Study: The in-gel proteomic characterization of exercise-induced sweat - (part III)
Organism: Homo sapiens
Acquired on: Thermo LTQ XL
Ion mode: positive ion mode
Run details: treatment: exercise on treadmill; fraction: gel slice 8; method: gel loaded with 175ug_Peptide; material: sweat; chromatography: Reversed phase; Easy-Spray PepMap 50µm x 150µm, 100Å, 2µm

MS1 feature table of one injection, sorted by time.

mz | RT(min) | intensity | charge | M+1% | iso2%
1109.538 | 39.07 | 1.1e4 | 1 | 58 | -
763.483 | 39.07 | 7.4e3 | - | - | -
384.297 | 39.07 | 7.3e3 | - | - | -
525.376 | 39.07 | 7.1e3 | - | - | -
412.292 | 39.07 | 6.3e3 | - | - | -
1181.506 | 39.07 | 5.7e3 | - | - | -
488.250 | 39.22 | 1.1e4 | - | - | -
388.038 | 39.22 | 7.0e3 | - | - | -
537.314 | 39.22 | 5.4e3 | - | - | -
670.356 | 39.22 | 4.9e3 | - | - | -
480.220 | 39.38 | 1.0e4 | - | - | -
557.272 | 39.38 | 7.0e3 | - | - | -
400.985 | 39.38 | 5.3e3 | - | - | -
1203.580 | 39.54 | 7.9e3 | 3 | 148 | -
443.012 | 39.54 | 5.6e3 | - | - | -
429.089 | 39.54 | 5.5e3 | - | - | -
735.488 | 39.54 | 5.2e3 | - | - | -
1010.538 | 39.69 | 7.4e3 | - | - | -
396.931 | 39.99 | 4.3e3 | - | - | -
670.335 | 39.99 | 4.1e3 | - | - | -
1154.538 | 40.15 | 1.1e4 | - | - | -
412.292 | 40.15 | 6.1e3 | - | - | -
831.942 | 40.61 | 1.0e4 | - | - | -
447.272 | 40.61 | 9.8e3 | - | - | -
563.294 | 40.61 | 7.1e3 | - | - | -
582.794 | 40.61 | 5.4e3 | - | - | -
541.225 | 40.61 | 5.2e3 | - | - | -
1192.573 | 40.77 | 1.1e4 | 1 | 61 | -
514.342 | 40.77 | 1.1e4 | - | - | -
768.343 | 40.77 | 9.1e3 | - | - | -
648.383 | 40.77 | 8.3e3 | - | - | -
702.313 | 40.77 | 8.3e3 | - | - | -
627.427 | 40.77 | 7.8e3 | - | - | -
657.891 | 40.77 | 7.4e3 | - | - | -
835.698 | 40.77 | 7.1e3 | - | - | -
833.895 | 40.77 | 7.1e3 | - | - | -
413.167 | 40.77 | 7.0e3 | - | - | -
441.162 | 40.77 | 6.7e3 | - | - | -
1011.537 | 40.77 | 6.1e3 | - | - | -
719.360 | 40.77 | 5.7e3 | - | - | -
450.209 | 40.77 | 5.5e3 | - | - | -
474.202 | 40.77 | 5.5e3 | - | - | -
1001.033 | 40.77 | 4.9e3 | - | - | -
601.850 | 40.77 | 4.3e3 | - | - | -
903.437 | 41.09 | 3.0e3 | - | - | -
891.438 | 41.40 | 1.1e4 | - | - | -
534.255 | 41.40 | 1.1e4 | - | - | -
1201.645 | 41.40 | 1.1e4 | 2 | 86 | -
496.313 | 41.40 | 1.0e4 | - | - | -
946.440 | 41.40 | 1.0e4 | - | - | -
810.379 | 41.40 | 9.2e3 | - | - | -
439.266 | 41.40 | 7.1e3 | - | - | -
365.219 | 41.40 | 6.9e3 | - | - | -
1173.133 | 41.40 | 6.3e3 | - | - | -
360.029 | 41.40 | 5.7e3 | - | - | -
879.440 | 41.55 | 6.7e3 | - | - | -
780.373 | 41.86 | 4.2e3 | - | - | -
1110.541 | 42.02 | 1.2e4 | 1 | 38 | -
879.419 | 42.02 | 8.3e3 | - | - | -
996.500 | 42.02 | 6.3e3 | - | - | -
887.001 | 42.02 | 5.3e3 | - | - | -
1414.849 | 42.02 | 4.3e3 | - | - | -
385.245 | 42.02 | 2.8e3 | - | - | -
715.447 | 42.18 | 6.0e3 | - | - | -
383.302 | 42.18 | 4.0e3 | - | - | -
354.984 | 42.18 | 2.9e3 | - | - | -
515.282 | 42.33 | 1.1e4 | - | - | -
1255.494 | 42.33 | 9.3e3 | - | - | -
1554.623 | 42.33 | 7.5e3 | - | - | -
1472.804 | 42.33 | 5.4e3 | - | - | -
596.299 | 42.33 | 3.2e3 | - | - | -
799.378 | 42.33 | 2.8e3 | - | - | -
1193.581 | 42.95 | 3.6e3 | - | - | -
370.882 | 42.95 | 3.4e3 | - | - | -
371.102 | 43.11 | 1.8e3 | - | - | -
376.900 | 43.44 | 4.3e3 | - | - | -
413.266 | 43.44 | 1.8e3 | - | - | -
1365.365 | 43.77 | 8.8e3 | - | - | -
1364.700 | 43.77 | 5.7e3 | - | - | -
401.240 | 43.94 | 9.4e3 | - | - | -
512.197 | 43.94 | 2.3e3 | - | - | -
1174.566 | 44.25 | 3.1e3 | - | - | -
1203.912 | 44.72 | 3.9e3 | - | - | -
393.298 | 44.87 | 5.1e3 | - | - | -
1394.476 | 45.19 | 9.8e3 | - | - | -
1040.059 | 45.19 | 9.8e3 | - | - | -
1115.837 | 45.97 | 1.2e4 | - | - | -
1074.086 | 45.97 | 9.8e3 | - | - | -
356.070 | 45.97 | 8.5e3 | - | - | -
1031.804 | 46.13 | 1.1e4 | - | - | -
1694.886 | 46.28 | 9.6e3 | - | - | -
1168.112 | 46.28 | 9.5e3 | - | - | -
1221.618 | 46.28 | 7.3e3 | - | - | -
1135.590 | 46.43 | 1.0e4 | - | - | -
645.409 | 46.43 | 6.7e3 | - | - | -
1073.586 | 46.59 | 9.8e3 | - | - | -
962.507 | 46.59 | 8.4e3 | - | - | -
1281.924 | 46.75 | 9.0e3 | - | - | -
1122.181 | 46.90 | 1.1e4 | - | - | -
1205.373 | 46.90 | 1.1e4 | - | - | -
